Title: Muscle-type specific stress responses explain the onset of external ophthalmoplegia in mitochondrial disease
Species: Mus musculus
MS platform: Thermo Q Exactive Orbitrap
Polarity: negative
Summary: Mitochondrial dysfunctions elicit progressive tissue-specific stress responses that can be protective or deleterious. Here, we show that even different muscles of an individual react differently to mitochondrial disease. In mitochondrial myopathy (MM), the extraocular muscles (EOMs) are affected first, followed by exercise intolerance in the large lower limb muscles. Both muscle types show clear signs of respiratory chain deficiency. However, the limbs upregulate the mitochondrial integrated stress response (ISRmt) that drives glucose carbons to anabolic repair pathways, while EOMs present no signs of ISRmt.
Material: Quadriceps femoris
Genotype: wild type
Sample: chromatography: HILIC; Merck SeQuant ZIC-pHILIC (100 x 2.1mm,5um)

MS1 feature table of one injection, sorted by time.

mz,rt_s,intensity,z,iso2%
89.002,681,3.7e5,-,-
445.017,682,7.2e6,1,-
103.004,682,3.0e6,-,-
326.989,682,2.3e6,-,-
179.056,682,4.0e5,-,-
420.022,682,3.9e5,-,-
542.993,683,1.4e6,-,-
98.974,683,8.3e5,-,-
640.973,683,6.9e5,-,-
333.059,683,4.6e5,-,-
424.966,685,6.4e5,-,-
166.054,686,2.8e5,-,-
699.119,687,2.1e6,-,-
602.142,687,7.7e5,-,-
178.940,687,5.2e5,-,-
797.096,688,8.3e5,-,-
357.000,688,2.7e5,-,-
254.913,688,2.5e5,-,-
61.006,689,5.3e6,-,-
488.877,689,3.6e6,-,-
392.905,689,4.3e5,-,-
60.995,690,4.4e6,-,-
196.951,690,1.7e6,-,-
294.928,690,1.1e6,-,-
158.925,690,1.1e6,-,-
96.974,690,1.0e6,-,-
700.122,690,4.3e5,-,-
96.967,692,1.4e6,-,-
96.995,692,8.4e5,-,-
187.001,692,7.9e5,-,-
601.139,693,3.3e6,-,-
684.834,693,7.8e5,-,-
194.874,693,4.1e5,-,-
60.998,694,1.5e6,-,-
96.944,694,9.9e5,-,-
256.236,694,4.6e5,-,-
62.013,694,3.7e5,-,-
61.006,695,8.0e6,-,-
230.991,695,2.9e6,-,-
586.855,695,1.7e6,-,-
60.988,696,1.8e6,-,-
133.055,696,1.2e6,-,-
133.021,696,7.1e5,-,-
72.993,696,7.1e5,-,-
194.937,696,7.0e5,-,-
195.019,696,3.6e5,-,-
195.951,698,3.2e5,-,-
133.020,699,1.5e6,-,-
168.991,699,9.4e5,-,-
80.965,699,5.3e5,-,-
259.022,699,4.8e5,-,-
189.052,699,4.2e5,-,-
71.014,700,3.4e6,-,-
96.945,700,7.2e5,-,-
74.025,700,3.5e5,-,-
179.056,702,3.2e6,-,-
306.077,704,4.1e5,-,-
277.033,705,4.0e5,-,-
96.996,706,6.1e5,-,-
60.021,706,3.9e5,-,-
96.973,707,1.2e6,-,-
174.947,707,3.3e5,-,-
114.056,707,2.5e5,-,-
59.997,710,4.9e5,-,-
135.030,711,2.4e6,-,-
60.988,711,2.0e6,-,-
207.015,711,1.5e6,-,-
59.997,711,3.5e5,-,-
103.041,712,4.1e5,-,-
304.991,712,3.3e5,-,-
61.006,713,3.3e6,-,-
61.018,713,5.4e5,-,-
256.236,713,4.7e5,-,-
558.006,714,5.3e5,-,-
362.051,717,5.5e6,1,-
460.028,717,2.0e6,-,-
60.997,719,1.8e6,-,-
180.522,719,9.5e5,-,-
203.104,719,8.6e5,-,-
61.008,719,5.7e5,-,-
96.996,719,3.4e5,-,-
60.942,720,9.9e5,-,-
259.022,724,7.6e5,-,-
151.038,725,6.2e5,-,-
62.013,725,5.0e5,-,-
426.022,727,5.2e5,-,-
394.985,727,2.8e5,-,-
303.084,729,2.7e6,1,-
285.073,729,4.0e5,-,-
390.979,729,2.6e5,-,-
401.061,730,1.3e6,-,-
611.147,730,8.5e5,-,-
88.041,732,7.2e6,-,-
347.040,732,4.3e6,-,-
305.069,732,4.7e5,-,-
59.985,733,4.6e5,-,-
227.202,733,2.6e5,-,-
143.108,734,4.0e5,-,-
60.990,736,4.4e6,-,-
118.999,737,3.4e5,-,-
